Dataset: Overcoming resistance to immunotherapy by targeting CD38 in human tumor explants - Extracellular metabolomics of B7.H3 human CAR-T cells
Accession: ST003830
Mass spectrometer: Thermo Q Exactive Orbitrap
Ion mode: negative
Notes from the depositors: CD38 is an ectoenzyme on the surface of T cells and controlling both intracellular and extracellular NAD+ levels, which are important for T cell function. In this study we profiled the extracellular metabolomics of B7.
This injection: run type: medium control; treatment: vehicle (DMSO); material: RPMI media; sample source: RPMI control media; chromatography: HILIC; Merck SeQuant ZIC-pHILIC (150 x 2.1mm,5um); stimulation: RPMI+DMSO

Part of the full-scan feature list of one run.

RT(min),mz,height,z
5.48,276.044,3.6e5,-
5.48,265.057,3.4e5,-
5.48,319.047,3.4e5,-
5.48,389.161,3.3e5,-
5.48,291.053,3.1e5,-
5.48,177.076,3.0e5,-
5.48,270.025,2.6e5,-
5.50,103.015,1.8e6,-
5.50,170.079,1.5e6,-
5.50,139.051,6.3e5,-
5.50,414.087,4.4e5,-
5.50,329.981,3.5e5,-
5.50,207.077,3.2e5,-
5.50,289.056,2.8e5,-
5.52,359.062,2.7e6,-
5.52,188.093,4.0e5,-
5.52,357.046,3.5e5,-
5.52,188.078,3.3e5,-
5.52,228.099,3.2e5,-
5.52,299.041,2.8e5,-
5.54,136.101,8.3e5,-
5.54,463.072,3.7e5,-
5.54,289.155,3.5e5,-
5.54,248.973,2.6e5,-
5.56,283.163,1.2e6,-
5.56,130.071,9.6e5,-
5.56,199.072,5.8e5,-
5.56,150.023,5.6e5,-
5.56,463.035,5.6e5,-
5.56,293.996,3.2e5,-
5.56,256.046,3.2e5,-
5.56,232.134,3.0e5,-
5.56,238.108,2.7e5,-
5.58,237.124,2.7e6,-
5.58,263.023,2.5e6,1
5.58,103.040,2.3e6,-
5.58,198.150,1.4e6,-
5.58,87.009,5.8e5,-
5.58,197.056,3.1e5,-
5.58,327.996,3.0e5,-
5.60,221.012,1.6e6,-
5.60,130.097,7.2e5,-
5.60,133.031,5.9e5,-
5.60,130.076,4.6e5,-
5.60,131.036,4.2e5,-
5.60,192.066,4.0e5,-
5.60,180.103,3.9e5,-
5.60,156.066,3.4e5,-
5.60,122.967,3.2e5,-
5.64,224.093,9.5e5,-
5.66,174.077,3.2e5,-
5.69,310.096,6.6e5,-
5.69,162.960,3.6e5,-
5.69,139.975,2.7e5,-
5.75,233.083,3.1e5,-
5.75,101.061,2.7e5,-
5.77,100.985,1.3e6,-
5.77,232.924,7.6e5,-
5.77,200.061,4.9e5,-
5.77,187.050,4.8e5,-
5.77,80.012,4.4e5,-
5.77,116.035,3.8e5,-
5.79,201.057,1.8e6,-
5.79,131.084,8.8e5,-
5.81,155.001,4.1e5,-
5.87,89.021,1.2e6,-
5.87,261.078,5.1e5,-
5.89,194.905,3.4e5,-
5.90,130.076,5.1e5,-
5.90,256.028,4.7e5,-
5.90,366.963,4.6e5,-
5.90,89.002,2.9e5,-
5.92,130.048,9.8e5,-
5.92,219.077,5.0e5,-
5.92,272.972,3.2e5,-
5.92,300.039,2.9e5,-
5.94,165.077,2.1e6,-
5.94,130.094,1.9e6,-
5.94,89.022,1.0e6,-
5.94,136.101,6.0e5,-
5.94,409.025,3.3e5,-
5.94,240.051,2.7e5,-
5.96,131.084,2.2e6,1
5.96,129.019,2.2e6,-
5.96,288.985,1.9e6,-
5.96,198.040,8.4e5,-
5.96,261.061,7.8e5,-
5.96,348.953,7.1e5,-
5.96,287.989,6.8e5,-
5.96,344.976,5.5e5,-
5.96,156.103,5.3e5,-
5.96,267.073,5.0e5,-
5.96,242.139,4.9e5,-
5.96,154.051,4.7e5,-
5.96,231.050,4.2e5,-
5.96,212.090,3.9e5,-
5.96,351.019,3.6e5,-
5.98,130.048,8.7e5,-
5.98,372.970,5.6e5,-
5.98,271.975,4.5e5,-
5.98,293.996,3.7e5,-
5.98,132.868,3.0e5,-
6.00,116.071,1.8e6,-
6.00,142.998,1.3e6,-
6.00,178.072,8.5e5,-
6.00,130.105,7.8e5,-
6.00,130.098,7.0e5,-
6.00,130.078,6.6e5,-
6.00,130.071,6.4e5,-
6.00,76.970,5.8e5,-
6.00,176.092,4.8e5,-
6.00,365.089,3.9e5,-
6.00,237.005,3.9e5,-
6.00,215.067,3.3e5,-
6.02,294.993,1.1e6,-
6.02,128.072,6.2e5,-
6.02,269.050,5.7e5,-
6.02,187.032,5.7e5,-
6.02,201.040,4.7e5,-
6.02,176.028,3.9e5,-
6.02,366.072,3.1e5,-
6.04,145.014,2.8e6,-
6.04,226.996,1.8e6,-
6.04,229.083,1.4e6,-
6.04,130.127,9.9e5,-
6.04,327.100,7.0e5,-
6.04,301.020,5.5e5,-
6.04,161.009,4.9e5,-
6.04,151.040,3.2e5,-
6.04,347.026,3.0e5,-
6.06,228.993,5.9e5,-
6.06,130.069,5.4e5,-
6.06,130.046,4.8e5,-
6.06,367.068,3.4e5,-
6.06,301.056,2.7e5,-
6.08,187.048,1.7e6,-
6.08,172.025,1.2e6,-
6.08,262.097,1.1e6,-
6.08,269.979,8.7e5,-
6.08,71.014,7.5e5,-
6.08,130.103,5.9e5,-
6.08,359.079,4.6e5,-
6.08,189.004,2.8e5,-
6.10,129.019,2.4e6,-
6.10,275.040,7.4e5,-
6.10,201.040,4.2e5,-
6.10,206.067,4.2e5,-
6.10,177.040,3.8e5,-
6.10,169.014,2.8e5,-
6.10,306.083,2.7e5,-
6.12,89.021,1.3e6,-
6.12,232.924,6.6e5,-
6.12,403.068,6.4e5,-
6.12,298.989,4.9e5,-
6.12,307.067,3.6e5,-
6.12,288.053,3.4e5,-
6.12,352.088,2.6e5,-
6.15,337.041,1.2e6,1
6.15,128.030,5.6e5,-
6.15,131.093,4.4e5,-
6.15,190.035,4.1e5,-
6.15,277.056,3.1e5,-
6.15,255.062,3.0e5,-
6.17,275.057,1.0e6,-
6.17,302.000,6.3e5,-
6.17,243.031,4.0e5,-
6.17,375.074,3.0e5,-
6.19,364.052,1.2e6,-
6.19,211.008,5.4e5,-
6.21,191.019,1.8e6,-
6.21,192.998,1.4e6,-
6.21,112.988,3.8e5,-
6.23,367.014,3.8e5,-
6.25,115.020,2.7e6,1
6.25,225.064,1.4e6,-
6.25,116.050,1.2e6,-
6.25,131.084,5.3e5,-
6.25,285.085,4.1e5,-
6.25,141.019,3.3e5,-
6.27,298.943,1.2e6,-
6.27,354.107,1.1e6,1
6.27,99.009,9.0e5,-
6.27,142.066,4.0e5,-
6.27,163.025,3.9e5,-
6.29,429.153,4.2e5,-
6.31,129.019,2.8e6,-
6.31,187.048,2.1e6,-
6.31,150.039,2.0e6,-
6.31,128.039,8.4e5,-
6.31,385.025,8.1e5,-
6.31,319.078,7.3e5,-
6.31,322.040,3.5e5,-
6.31,149.043,2.8e5,-
6.33,233.030,9.9e5,-
6.33,201.088,7.6e5,-
6.33,158.061,6.2e5,-
6.34,128.030,1.1e6,-
6.34,152.002,5.5e5,-
6.34,186.036,3.7e5,-
6.34,340.071,3.4e5,-
